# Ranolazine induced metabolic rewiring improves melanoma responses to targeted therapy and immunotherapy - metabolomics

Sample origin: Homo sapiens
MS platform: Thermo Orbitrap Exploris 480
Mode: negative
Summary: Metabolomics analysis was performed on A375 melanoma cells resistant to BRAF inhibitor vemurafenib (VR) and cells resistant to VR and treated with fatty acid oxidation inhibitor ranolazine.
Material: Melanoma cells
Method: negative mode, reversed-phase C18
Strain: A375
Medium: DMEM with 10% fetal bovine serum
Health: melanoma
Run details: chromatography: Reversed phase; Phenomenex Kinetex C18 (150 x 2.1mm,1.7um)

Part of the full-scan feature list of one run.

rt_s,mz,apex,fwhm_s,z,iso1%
34,418.463,9.3e4,2,-,-
34,406.949,8.9e4,2,-,-
34,334.958,7.6e4,2,-,-
34,267.901,7.3e4,2,-,-
34,175.999,7.2e4,3,-,-
34,450.947,6.2e4,3,-,-
34,489.076,6.1e4,2,-,-
34,360.016,5.7e4,3,-,-
34,288.448,4.0e5,4,-,-
34,268.916,2.7e5,1,-,-
34,524.982,2.3e5,2,-,-
34,157.087,2.0e5,4,-,-
34,111.020,1.6e5,6,-,-
34,199.001,1.5e5,2,-,-
34,171.139,1.5e5,25,-,-
34,307.959,1.2e5,3,-,-
34,882.099,1.2e5,2,1,44
34,588.075,1.2e5,1,-,-
34,310.531,1.0e5,3,-,-
34,68.754,9.2e4,3,-,-
34,263.475,9.1e4,3,-,-
34,567.053,8.6e4,3,-,-
34,328.937,7.9e4,1,-,-
34,87.020,7.1e4,6,-,-
34,332.933,5.7e4,3,-,-
34,280.949,6.5e5,4,2,47
34,354.984,4.6e5,4,-,-
34,115.051,3.7e5,28,-,-
34,98.025,3.3e5,12,-,-
34,535.047,2.8e5,2,-,-
34,394.976,2.7e5,2,-,-
34,210.029,2.6e5,4,-,-
34,171.103,2.5e5,7,-,-
34,143.108,2.4e5,12,-,-
34,240.977,1.1e5,4,-,-
34,304.945,9.7e4,1,-,-
34,370.003,7.8e4,3,-,-
34,497.937,6.8e4,4,-,-
34,326.979,6.6e4,2,-,-
34,486.053,5.5e4,3,-,-
34,132.030,5.6e5,1,-,-
34,445.015,4.6e5,3,1,12
34,174.947,3.1e5,2,-,-
34,159.985,2.7e5,3,-,-
34,273.002,2.6e5,4,-,-
34,129.056,2.6e5,22,-,-
34,303.536,2.4e5,4,-,-
34,505.037,2.3e5,3,-,-
34,129.092,1.7e5,7,-,-
34,318.424,1.6e5,3,-,-
34,317.925,1.3e5,2,-,-
34,212.910,1.1e5,1,-,-
34,344.916,1.0e5,1,-,-
34,266.958,1.0e5,2,-,-
34,386.016,7.7e4,3,-,-
34,282.447,6.4e4,2,-,-
34,380.015,6.2e4,3,-,-
34,305.570,5.8e4,2,-,-
35,492.953,1.8e5,2,-,-
35,308.005,1.4e5,2,-,-
35,313.079,1.1e5,2,-,-
35,566.051,2.7e5,4,-,-
35,580.938,1.8e5,2,-,-
35,336.973,1.4e5,3,-,-
35,137.005,1.3e5,3,-,-
35,436.966,6.8e5,3,-,-
35,264.952,3.5e5,5,-,-
35,135.895,3.1e5,4,-,-
35,568.948,2.6e5,2,-,-
35,418.039,1.5e5,2,-,-
35,579.954,1.3e5,1,-,-
35,138.971,1.1e5,2,-,-
35,399.010,9.2e4,2,-,-
36,470.971,7.0e5,3,-,-
36,380.940,5.4e5,2,-,-
36,534.943,3.2e5,2,-,-
36,415.005,2.8e5,3,-,-
36,303.084,2.3e5,2,-,-
36,257.007,2.1e5,5,-,-
36,96.009,8.6e4,2,-,-
36,194.937,6.8e5,3,-,-
36,603.966,5.8e5,3,-,-
36,230.991,3.0e5,3,-,-
36,71.014,2.5e5,6,-,-
36,632.920,1.7e5,2,-,-
36,656.075,1.4e5,4,-,-
36,457.158,1.3e5,3,-,-
36,147.030,3.4e5,2,-,-
36,381.044,3.3e5,2,-,-
36,704.051,2.9e5,4,-,-
36,188.056,2.4e5,2,-,-
36,236.957,1.8e5,1,-,-
36,197.895,1.8e5,4,-,-
36,405.983,1.4e5,3,-,-
36,184.002,1.2e5,2,-,-
36,137.892,1.1e5,2,-,-
36,68.754,1.1e5,2,-,-
36,67.453,1.1e5,4,-,-
36,387.010,3.4e5,2,-,-
36,85.029,2.2e5,2,-,-
